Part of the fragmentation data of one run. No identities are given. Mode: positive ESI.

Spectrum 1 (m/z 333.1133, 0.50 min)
mz: [68.9644,77.0382,94.9556,98.9721,127.8647,155.8887,157.9031,174.0617]
y: [33,24,4,18,100,9,42,41]

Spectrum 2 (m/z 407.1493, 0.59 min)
mz: [50.0576,70.9541,98.9762,112.9657,112.9811,114.8970,114.9447,126.9499,155.8931,222.0712]
y: [100,42,26,59,14,50,31,15,63,14]

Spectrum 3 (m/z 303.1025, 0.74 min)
mz: [65.0363,69.0305,69.0507,85.0741,91.0525,118.0603,158.9305,173.8539,184.0719]
y: [73,94,100,69,66,59,8,44,28]

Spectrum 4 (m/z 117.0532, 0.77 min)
mz: [55.9323,58.0637,62.0145,63.0218]
y: [14,100,18,12]

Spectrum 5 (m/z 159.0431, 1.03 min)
mz: [50.0101,51.0175,52.0224,63.0136,75.0116,76.0187,77.0302,90.0339]
y: [12,100,5,6,2,3,12,4]

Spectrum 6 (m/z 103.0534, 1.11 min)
mz: [50.0095,51.0173,57.9796,62.0073,63.0137,72.9975,74.0063]
y: [100,26,2,18,5,7,13]

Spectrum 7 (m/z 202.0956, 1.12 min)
mz: [51.0165,52.0122,55.0227,56.0295,63.0156,65.0325,77.0290,78.0327,91.0437,113.0251]
y: [36,17,45,11,7,20,100,17,6,6]

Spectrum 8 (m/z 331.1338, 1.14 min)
mz: [55.0221,61.0054,65.0297,77.0336,91.0458,103.0400,130.0481,142.0473,157.0603,271.0511]
y: [35,35,36,51,35,100,58,41,73,68]

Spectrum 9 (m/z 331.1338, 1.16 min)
mz: [77.0302,82.0272,103.0423,110.0192,123.0172,127.0372,130.0492,242.0535,243.0600,271.0493]
y: [100,35,36,33,47,34,65,48,72,47]

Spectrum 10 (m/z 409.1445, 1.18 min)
mz: [57.0262,87.0342,115.9017,121.0652,127.0401,130.0527,165.0462,190.0251,198.0566,242.0432]
y: [34,36,37,36,96,39,48,100,51,34]

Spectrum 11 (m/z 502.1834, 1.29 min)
mz: [230.0923,231.0996,232.1096,259.0961,260.0997,276.1021,277.0972,287.0898,288.0929,304.0916]
y: [15,47,8,100,14,8,5,52,11,11]

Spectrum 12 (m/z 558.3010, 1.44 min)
mz: [67.0343,70.0563,91.0460,98.0835,101.0505,118.0497,182.0377,269.0741,298.0661,375.1060]
y: [95,100,59,63,66,45,58,89,48,62]

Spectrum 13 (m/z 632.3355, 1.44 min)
mz: [77.0307,81.0592,97.0527,99.0300,140.0525,149.0801,315.0911,326.0209,326.0641,558.2406]
y: [64,62,100,61,56,55,72,64,57,85]

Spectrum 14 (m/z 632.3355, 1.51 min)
mz: [70.0292,109.0584,196.1139,254.0980,269.1106,402.1685,414.1479,468.1977,558.3040,632.3395]
y: [71,58,46,58,47,53,56,64,70,100]

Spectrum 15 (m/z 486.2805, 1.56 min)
mz: [79.0499,91.0403,105.0594,128.0472,140.0350,146.0866,155.0441,220.0523,239.0643,321.1587]
y: [89,45,100,31,16,45,63,22,19,83]

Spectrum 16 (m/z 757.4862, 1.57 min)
mz: [159.0973,169.0816,171.0951,183.0955,197.1109,243.1112,251.1524,252.1530,257.1213,269.1588]
y: [9,22,15,8,9,25,100,17,9,21]

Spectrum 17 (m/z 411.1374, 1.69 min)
mz: [57.0278,65.0324,91.0441,93.0574,103.0450,107.0739,109.0505,117.0596,119.0689,167.0684]
y: [57,42,40,100,94,35,45,35,41,40]

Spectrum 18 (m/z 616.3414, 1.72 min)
mz: [57.0316,107.0480,143.0681,171.0932,208.1014,211.0588,484.2860,542.2961,542.3185,616.3402]
y: [97,82,64,79,74,100,88,77,69,100]

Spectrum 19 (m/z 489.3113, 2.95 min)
mz: [57.0697,77.0379,91.0520,95.0474,107.0474,107.0795,141.0084,147.1183,235.0454,265.0583]
y: [100,16,9,23,11,6,19,6,6,5]

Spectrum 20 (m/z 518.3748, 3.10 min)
mz: [55.0512,57.0697,58.0723,77.0414,147.1132,155.0231,156.0250,173.0371,249.0668,250.0681]
y: [4,100,8,6,7,24,4,6,50,10]

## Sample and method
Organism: Antarctic bacteria
Acquired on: Agilent QTOF
Study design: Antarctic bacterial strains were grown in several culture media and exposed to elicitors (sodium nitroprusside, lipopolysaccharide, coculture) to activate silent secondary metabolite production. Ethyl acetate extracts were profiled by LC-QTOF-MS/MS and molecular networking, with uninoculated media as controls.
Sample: medium: CGA
Project: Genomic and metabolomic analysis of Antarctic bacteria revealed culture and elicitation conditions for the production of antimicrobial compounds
